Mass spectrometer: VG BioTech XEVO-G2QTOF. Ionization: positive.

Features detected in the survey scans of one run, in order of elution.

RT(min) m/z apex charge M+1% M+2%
13.06 147.971 2.1e2 - - -
13.06 140.996 1.8e2 - - -
13.06 131.532 1.2e2 - - -
13.09 169.980 5.8e2 1 15 -
13.09 181.975 2.1e2 - - -
13.09 242.888 2.1e2 - - -
13.09 219.926 1.6e2 - - -
13.09 143.963 1.3e2 - - -
13.10 195.990 2.6e2 - - -
13.10 241.888 2.5e2 - - -
13.10 170.001 1.2e2 - - -
13.12 184.960 1.5e2 - - -
13.12 282.919 1.2e2 - - -
13.13 159.963 3.4e2 - - -
13.13 110.518 2.2e2 - - -
13.13 125.965 2.1e2 - - -
13.14 259.890 1.4e2 - - -
13.16 112.956 1.6e2 - - -
13.16 208.946 1.4e2 - - -
13.17 193.933 1.6e2 - - -
13.17 200.971 1.6e2 - - -
13.17 223.987 1.4e2 - - -
13.18 202.952 5.2e2 - - -
13.18 96.961 3.9e2 - - -
13.18 183.963 1.8e2 - - -
13.18 149.450 1.4e2 - - -
13.19 184.963 1.7e2 - - -
13.19 234.949 1.5e2 - - -
13.23 145.928 2.3e2 - - -
13.24 156.966 4.9e2 - - -
13.24 258.884 2.1e2 - - -
13.24 160.966 1.3e2 - - -
13.25 275.886 2.8e2 - - -
13.25 210.933 2.5e2 - - -
13.25 303.886 1.9e2 - - -
13.25 126.965 1.8e2 - - -
13.25 140.993 1.2e2 - - -
13.26 142.961 4.7e2 - - -
13.26 131.966 1.7e2 - - -
13.26 111.971 1.2e2 - - -
13.27 199.987 4.1e2 - - -
13.27 96.966 1.7e2 - - -
13.27 114.967 1.6e2 - - -
13.27 109.023 1.6e2 - - -
13.27 90.506 1.2e2 - - -
13.28 89.508 4.8e2 - - -
13.28 180.989 2.4e2 - - -
13.28 128.970 2.2e2 - - -
13.28 149.930 1.3e2 - - -
13.28 145.932 2.6e2 - - -
13.28 128.972 1.8e2 - - -
13.29 208.942 1.6e2 - - -
13.30 154.989 3.7e2 - - -
13.31 182.960 4.1e2 - - -
13.31 99.969 1.4e2 - - -
13.31 184.958 1.2e2 - - -
13.32 111.967 1.2e2 - - -
13.33 171.994 5.5e2 - - -
13.33 169.998 1.7e2 - - -
13.36 140.995 1.8e2 - - -
13.38 97.965 2.9e2 - - -
13.38 159.959 1.9e2 - - -
13.40 186.984 2.1e2 - - -
13.40 147.930 1.6e2 - - -
13.40 143.038 1.3e2 - - -
13.41 303.879 1.6e2 - - -
13.41 276.901 1.3e2 - - -
13.42 145.932 3.6e2 - - -
13.42 169.975 2.5e2 - - -
13.42 183.987 1.6e2 - - -
13.43 96.961 3.6e2 - - -
13.43 182.960 2.8e2 - - -
13.43 186.981 2.3e2 - - -
13.43 131.969 1.8e2 - - -
13.43 184.960 1.3e2 - - -
13.43 126.956 1.2e2 - - -
13.43 263.866 1.2e2 - - -
13.44 130.003 2.0e2 - - -
13.44 111.017 1.3e2 - - -
13.46 202.950 2.9e2 - - -
13.46 161.971 1.2e2 - - -
13.47 114.968 1.5e2 - - -
13.50 202.956 2.3e2 - - -
13.51 147.931 1.8e2 - - -
13.51 275.884 1.3e2 - - -
13.51 140.998 1.3e2 - - -
13.51 126.969 1.7e2 - - -
13.52 182.963 2.9e2 - - -
13.54 287.887 1.4e2 - - -
13.54 303.880 1.3e2 - - -
13.55 137.963 1.7e2 - - -
13.55 89.508 1.6e2 - - -
13.55 200.969 1.4e2 - - -
13.55 276.899 1.3e2 - - -
13.55 112.958 1.3e2 - - -
13.56 111.966 1.8e2 - - -
13.56 139.962 5.7e2 - - -
13.56 112.954 1.8e2 - - -
13.56 133.948 1.2e2 - - -
13.57 136.952 2.6e2 - - -
13.58 130.009 1.7e2 - - -
13.58 172.976 1.6e2 - - -
13.59 182.961 3.6e2 - - -
13.59 137.961 1.2e2 - - -
13.59 184.985 4.6e2 - - -
13.59 145.954 2.5e2 - - -
13.59 89.940 1.5e2 - - -
13.59 140.965 1.5e2 - - -
13.59 275.886 1.3e2 - - -
13.59 131.972 1.3e2 - - -
13.60 186.984 1.6e2 - - -
13.63 171.991 2.0e2 - - -
13.63 100.934 1.3e2 - - -
13.63 169.968 1.2e2 - - -
13.64 126.971 1.7e2 - - -
13.64 114.972 1.2e2 - - -
13.65 140.996 2.0e2 - - -
13.65 172.953 1.2e2 - - -
13.65 193.930 1.2e2 - - -
13.66 145.930 3.3e2 - - -
13.66 100.929 1.2e2 - - -
13.66 235.870 1.7e2 - - -
13.67 164.948 2.9e2 - - -
13.67 145.953 2.0e2 - - -
13.67 116.947 1.5e2 - - -
13.67 147.931 1.5e2 - - -
13.68 136.954 3.0e2 - - -
13.69 187.964 2.2e2 - - -
13.69 96.962 2.2e2 - - -
13.69 258.886 2.9e2 - - -
13.70 139.963 5.7e2 - - -
13.70 263.863 1.6e2 - - -
13.71 161.967 1.6e2 - - -
13.71 137.962 1.3e2 - - -
13.71 186.981 2.2e2 - - -
13.74 102.011 1.4e2 - - -
13.74 258.883 1.5e2 - - -
13.74 131.927 1.4e2 - - -
13.78 97.968 5.0e2 - - -
13.78 116.947 1.7e2 - - -
13.78 147.931 1.5e2 - - -
13.78 140.993 1.2e2 - - -
13.79 89.939 1.6e2 - - -
13.79 158.006 1.2e2 - - -
13.80 202.950 1.9e2 - - -
13.81 184.978 1.2e2 - - -
13.81 158.000 2.6e2 - - -
13.81 172.972 1.4e2 - - -
13.81 139.988 1.3e2 - - -
13.82 246.859 1.5e2 - - -
13.84 139.963 5.2e2 - - -
13.84 193.927 1.4e2 - - -
13.85 153.130 1.2e2 - - -
13.85 163.942 4.9e2 - - -
13.85 161.968 3.1e2 - - -
13.85 164.949 3.1e2 - - -
13.85 156.969 1.7e2 - - -
13.85 182.964 1.6e2 - - -
13.85 131.928 1.5e2 - - -
13.85 130.007 1.4e2 - - -
13.86 158.002 2.0e2 - - -
13.86 172.977 1.7e2 - - -
13.87 156.964 2.3e2 - - -
13.87 186.978 2.1e2 - - -
13.88 136.952 4.0e2 - - -
13.88 200.972 1.3e2 - - -
13.89 106.991 1.7e2 - - -
13.89 159.960 2.0e2 - - -
13.90 128.951 5.5e2 - - -
13.93 182.962 3.1e2 - - -
13.93 154.965 1.9e2 - - -
13.93 193.928 1.4e2 - - -
13.93 130.010 1.3e2 - - -
13.94 136.950 5.3e2 - - -
13.94 145.956 1.6e2 - - -
13.95 258.883 1.6e2 - - -
13.95 161.968 2.2e2 - - -
13.97 100.930 1.9e2 - - -
13.97 163.965 1.4e2 - - -
13.97 146.937 5.6e2 - - -
13.97 186.982 1.6e2 - - -
13.97 147.931 1.2e2 - - -
13.98 133.947 1.4e2 - - -
13.99 89.940 1.8e2 - - -
14.00 145.951 2.0e2 - - -
14.00 114.963 1.3e2 - - -
14.01 145.926 2.5e2 - - -
14.01 154.967 2.2e2 - - -
14.02 146.940 4.3e2 - - -
14.02 100.930 1.5e2 - - -
14.02 116.949 1.2e2 - - -
14.03 187.961 2.1e2 - - -
14.03 275.887 1.3e2 - - -
14.03 130.006 1.3e2 - - -
14.04 160.971 1.4e2 - - -
14.08 258.887 2.8e2 - - -
14.08 100.932 1.4e2 - - -
14.08 246.858 1.2e2 - - -
14.11 116.946 1.3e2 - - -
14.11 158.007 1.5e2 - - -
14.12 187.962 2.0e2 - - -
14.12 156.970 1.7e2 - - -
14.14 241.887 1.4e2 - - -
14.15 164.951 1.9e2 - - -
14.16 142.963 5.0e2 1 10 -
14.16 145.955 2.0e2 - - -
14.16 184.989 2.5e2 - - -
14.17 158.001 2.2e2 - - -
14.17 131.932 1.3e2 - - -
14.17 235.871 1.2e2 - - -
14.18 97.965 1.7e2 - - -
14.18 161.967 1.7e2 - - -
14.18 96.964 1.4e2 - - -
14.19 164.943 1.9e2 - - -
14.19 171.997 1.3e2 - - -
14.21 130.007 1.7e2 - - -
14.21 263.866 1.4e2 - - -
14.23 164.947 2.2e2 - - -
14.23 161.970 2.0e2 - - -
14.23 133.947 1.6e2 - - -
14.25 107.950 4.5e2 - - -
14.26 171.992 1.8e2 - - -
14.26 114.971 1.2e2 - - -
14.27 97.970 2.5e2 - - -
14.27 142.964 1.8e2 - - -
14.27 145.929 4.2e2 - - -
14.27 136.950 3.1e2 - - -
14.27 145.955 2.2e2 - - -
14.27 143.954 1.9e2 - - -
14.27 186.979 1.8e2 - - -
14.27 185.988 1.2e2 - - -
14.28 184.984 4.0e2 - - -
14.29 146.941 2.9e2 - - -
14.30 184.962 1.4e2 - - -
14.31 172.979 1.4e2 - - -
14.32 147.932 1.6e2 - - -
14.32 154.968 1.5e2 - - -
14.32 96.960 2.7e2 - - -
14.32 158.003 2.2e2 - - -
14.33 171.990 1.6e2 - - -
14.33 276.895 1.4e2 - - -
14.36 258.885 1.6e2 - - -
14.36 303.883 1.4e2 - - -
14.37 143.961 3.0e2 - - -
14.37 164.946 2.7e2 - - -
14.37 145.951 2.0e2 - - -
14.37 184.957 1.3e2 - - -
14.37 163.965 1.3e2 - - -
14.38 182.983 4.6e2 - - -
14.38 89.940 1.3e2 - - -
14.38 154.963 1.3e2 - - -
14.39 161.972 1.5e2 - - -
14.40 146.940 2.1e2 - - -
14.40 130.011 1.4e2 - - -
14.40 184.962 1.2e2 - - -
14.42 159.971 4.2e2 - - -
14.43 117.932 3.9e2 - - -
14.43 223.066 1.3e2 - - -
14.43 133.950 1.2e2 - - -
14.43 102.012 1.2e2 - - -
14.44 164.950 1.5e2 - - -
14.44 263.869 1.2e2 - - -
14.44 97.966 2.5e2 - - -
14.45 128.968 1.9e2 - - -
14.46 100.933 1.4e2 - - -
14.46 156.969 1.8e2 - - -
14.46 153.125 1.3e2 - - -
14.46 147.932 1.3e2 - - -
14.47 136.954 2.4e2 - - -
14.47 186.979 1.3e2 - - -
14.47 164.944 1.4e2 - - -
14.48 89.940 1.2e2 - - -
14.49 258.889 1.4e2 - - -
14.51 154.965 1.4e2 - - -
14.52 145.952 1.3e2 - - -
14.52 142.965 1.9e2 - - -
14.52 148.979 1.3e2 - - -
14.52 112.954 1.2e2 - - -
14.53 158.002 2.8e2 - - -
14.54 161.972 1.5e2 - - -
14.55 182.963 2.2e2 - - -
14.55 147.936 1.4e2 - - -
14.56 156.965 2.7e2 - - -
14.57 159.963 4.6e2 - - -
14.58 187.959 1.7e2 - - -
14.59 139.963 4.0e2 - - -
14.59 146.939 2.0e2 - - -
14.60 131.969 1.2e2 - - -
14.60 154.965 1.3e2 - - -
14.61 241.883 1.5e2 - - -
14.62 157.999 1.6e2 - - -
14.62 145.956 1.6e2 - - -
14.62 147.931 2.1e2 - - -
14.63 184.986 2.8e2 - - -
14.64 97.968 3.0e2 - - -
14.64 96.959 2.1e2 - - -
14.64 186.982 1.4e2 - - -
14.66 145.929 3.6e2 - - -
14.66 158.004 3.2e2 - - -
14.67 156.965 3.4e2 - - -
14.67 112.955 1.5e2 - - -
14.67 275.892 1.3e2 - - -
14.68 136.952 1.4e2 - - -
14.69 182.962 2.1e2 - - -
14.69 117.939 1.8e2 - - -
14.69 241.879 1.2e2 - - -
14.69 130.008 2.0e2 - - -
14.69 169.977 1.8e2 - - -
14.69 140.994 1.5e2 - - -
14.69 184.963 1.3e2 - - -
14.70 199.987 1.2e2 - - -
14.71 146.939 1.6e2 - - -
14.71 153.128 1.4e2 - - -
14.71 154.990 1.3e2 - - -
14.72 96.961 3.0e2 - - -
14.72 97.972 1.7e2 - - -
14.72 149.930 1.7e2 - - -
14.73 146.932 1.7e2 - - -
14.73 128.970 1.7e2 - - -
14.73 136.951 1.4e2 - - -
14.73 140.994 1.4e2 - - -
14.73 172.976 1.3e2 - - -
14.74 100.932 1.3e2 - - -
14.74 97.968 3.1e2 - - -
14.75 161.969 2.4e2 - - -
14.75 164.946 1.6e2 - - -
14.76 171.988 1.2e2 - - -
14.81 139.960 1.9e2 - - -
14.81 89.938 1.2e2 - - -
14.83 145.929 3.8e2 - - -
14.83 112.955 1.2e2 - - -
14.84 184.987 3.2e2 - - -
14.84 117.938 2.5e2 - - -
14.84 96.961 2.4e2 - - -
14.84 169.976 1.3e2 - - -
14.85 171.992 2.1e2 - - -
14.86 159.965 5.1e2 - - -
14.86 136.948 1.9e2 - - -
14.86 184.982 2.2e2 - - -
14.88 262.859 1.2e2 - - -
14.88 158.005 2.5e2 - - -
14.89 136.951 2.0e2 - - -
14.89 186.981 1.4e2 - - -
14.89 241.883 1.3e2 - - -
14.89 117.931 1.7e2 - - -
14.90 154.968 1.2e2 - - -
14.90 96.962 3.0e2 - - -
14.90 97.963 1.2e2 - - -
14.91 184.986 3.4e2 - - -
14.92 142.954 1.8e2 - - -
14.92 182.965 1.6e2 - - -
14.93 164.943 1.4e2 - - -
14.96 187.963 1.9e2 - - -
14.97 153.126 1.8e2 - - -
